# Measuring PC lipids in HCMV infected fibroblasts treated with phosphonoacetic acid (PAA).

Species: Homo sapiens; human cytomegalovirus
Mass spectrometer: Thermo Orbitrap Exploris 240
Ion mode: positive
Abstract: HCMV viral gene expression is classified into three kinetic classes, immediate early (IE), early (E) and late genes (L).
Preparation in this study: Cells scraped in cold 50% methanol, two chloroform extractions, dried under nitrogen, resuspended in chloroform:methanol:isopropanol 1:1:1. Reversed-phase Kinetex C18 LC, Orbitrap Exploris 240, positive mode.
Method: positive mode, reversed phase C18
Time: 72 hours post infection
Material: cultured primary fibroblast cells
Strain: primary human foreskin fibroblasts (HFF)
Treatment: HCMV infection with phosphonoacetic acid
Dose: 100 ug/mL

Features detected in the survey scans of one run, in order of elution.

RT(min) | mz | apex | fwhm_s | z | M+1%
4.49 | 297.0824 | 4.1e5 | 44 | - | -
4.49 | 446.4204 | 1.0e5 | 19 | - | -
4.49 | 892.5414 | 6.4e4 | 14 | - | -
4.51 | 299.0617 | 3.6e5 | 43 | - | -
4.51 | 281.0510 | 3.4e5 | 41 | - | -
4.51 | 282.0504 | 6.9e4 | 17 | - | -
4.52 | 550.2901 | 9.1e4 | 18 | - | -
4.54 | 402.3942 | 3.3e5 | 14 | 1 | 27
4.54 | 512.4154 | 1.2e5 | 25 | - | -
4.54 | 319.2265 | 9.2e4 | 13 | - | -
4.54 | 498.2564 | 7.6e4 | 6 | - | -
4.54 | 336.3262 | 7.1e4 | 14 | - | -
4.56 | 455.2961 | 1.5e5 | 14 | - | -
4.56 | 394.3528 | 1.4e5 | 16 | - | -
4.56 | 221.1172 | 1.1e5 | 33 | - | -
4.56 | 548.2723 | 1.1e5 | 9 | - | -
4.56 | 372.2168 | 9.2e4 | 22 | - | -
4.57 | 298.0818 | 8.7e4 | 16 | - | -
4.59 | 518.3216 | 4.4e5 | 13 | 1 | 42
4.59 | 546.3554 | 4.2e5 | 15 | 1 | 29
4.59 | 377.3262 | 1.7e5 | 13 | - | -
4.59 | 476.2745 | 1.6e5 | 12 | - | -
4.59 | 654.2961 | 1.2e5 | 13 | - | -
4.59 | 424.3632 | 9.1e4 | 17 | - | -
4.59 | 363.2894 | 9.0e4 | 10 | - | -
4.59 | 281.2473 | 7.1e4 | 7 | - | -
4.60 | 454.2927 | 5.2e5 | 15 | - | -
4.60 | 269.1383 | 1.5e5 | 8 | - | -
4.60 | 468.3895 | 1.3e5 | 14 | - | -
4.60 | 297.0460 | 1.1e5 | 47 | - | -
4.60 | 358.3681 | 7.9e4 | 13 | - | -
4.60 | 216.1958 | 7.8e4 | 18 | - | -
4.62 | 504.3084 | 7.5e5 | 13 | 1 | 29
4.62 | 491.3606 | 2.7e5 | 13 | - | -
4.62 | 313.0774 | 1.0e5 | 13 | - | -
4.62 | 804.4897 | 8.7e4 | 30 | - | -
4.62 | 426.3581 | 6.2e4 | 9 | - | -
4.64 | 365.1935 | 1.6e5 | 11 | - | -
4.64 | 289.2737 | 7.2e4 | 31 | - | -
4.65 | 277.1797 | 1.5e5 | 59 | - | -
4.65 | 205.0859 | 1.1e5 | 29 | - | -
4.65 | 623.3165 | 1.1e5 | 13 | - | -
4.65 | 329.1595 | 8.0e4 | 22 | - | -
4.65 | 498.2565 | 7.4e4 | 4 | - | -
4.65 | 301.0586 | 6.3e4 | 11 | - | -
4.67 | 339.2894 | 3.1e5 | 13 | - | -
4.67 | 524.2725 | 2.4e5 | 18 | 1 | 27
4.67 | 343.2114 | 2.3e5 | 11 | - | -
4.67 | 269.0995 | 1.9e5 | 13 | - | -
4.67 | 399.2507 | 9.3e4 | 20 | - | -
4.67 | 444.3317 | 9.2e4 | 10 | - | -
4.67 | 249.1849 | 6.4e4 | 30 | - | -
4.68 | 313.1434 | 2.3e5 | 28 | - | -
4.68 | 583.3243 | 2.1e5 | 13 | 1 | 30
4.68 | 429.3185 | 1.9e5 | 12 | - | -
4.68 | 402.2852 | 8.7e4 | 12 | - | -
4.70 | 544.3373 | 4.4e5 | 19 | 1 | 29
4.70 | 601.3346 | 1.2e5 | 12 | 1 | 49
4.70 | 572.3710 | 1.2e5 | 13 | - | -
4.70 | 680.3121 | 1.2e5 | 12 | - | -
4.70 | 362.9262 | 1.0e5 | 43 | - | -
4.70 | 326.3781 | 9.2e4 | 49 | - | -
4.70 | 660.2471 | 8.3e4 | 13 | - | -
4.70 | 760.4636 | 7.1e4 | 13 | - | -
4.72 | 530.3239 | 4.9e5 | 11 | 1 | 41
4.72 | 275.2580 | 1.4e5 | 11 | - | -
4.72 | 303.2319 | 1.0e5 | 16 | - | -
4.72 | 244.2271 | 6.5e4 | 20 | - | -
4.73 | 532.3033 | 7.3e4 | 10 | - | -
4.73 | 536.1650 | 6.7e4 | 30 | - | -
4.75 | 550.3499 | 9.4e4 | 12 | - | -
4.75 | 571.4608 | 6.9e4 | 21 | - | -
4.75 | 389.3050 | 6.5e4 | 9 | - | -
4.76 | 372.2897 | 1.6e5 | 11 | - | -
4.76 | 373.0980 | 8.4e4 | 30 | - | -
4.76 | 525.3640 | 6.8e4 | 13 | - | -
4.78 | 355.0699 | 3.9e5 | 31 | - | -
4.78 | 552.3056 | 1.4e5 | 9 | - | -
4.78 | 492.3058 | 1.0e5 | 12 | - | -
4.78 | 776.4734 | 7.5e4 | 23 | - | -
4.80 | 269.2475 | 3.2e5 | 11 | 1 | 18
4.80 | 372.1013 | 1.4e5 | 25 | - | -
4.80 | 514.2879 | 7.0e4 | 9 | - | -
4.80 | 538.3499 | 6.3e4 | 10 | - | -
4.81 | 526.3137 | 2.8e5 | 14 | - | -
4.81 | 385.2925 | 2.0e5 | 11 | - | -
4.81 | 548.3709 | 1.9e5 | 16 | - | -
4.81 | 506.3239 | 1.2e5 | 13 | - | -
4.81 | 490.3372 | 1.0e5 | 34 | - | -
4.81 | 476.3216 | 8.0e4 | 34 | - | -
4.81 | 309.2401 | 7.9e4 | 9 | - | -
4.81 | 357.0668 | 7.6e4 | 31 | - | -
4.81 | 431.2377 | 6.6e4 | 10 | - | -
4.83 | 504.3529 | 1.3e5 | 35 | - | -
4.83 | 548.2958 | 1.1e5 | 10 | - | -
4.83 | 952.5783 | 7.4e4 | 21 | - | -
4.83 | 434.4205 | 6.7e4 | 7 | - | -
4.83 | 210.2045 | 6.3e4 | 29 | - | -
4.84 | 355.2819 | 8.4e5 | 11 | 1 | 22
4.84 | 350.3263 | 1.0e5 | 13 | - | -
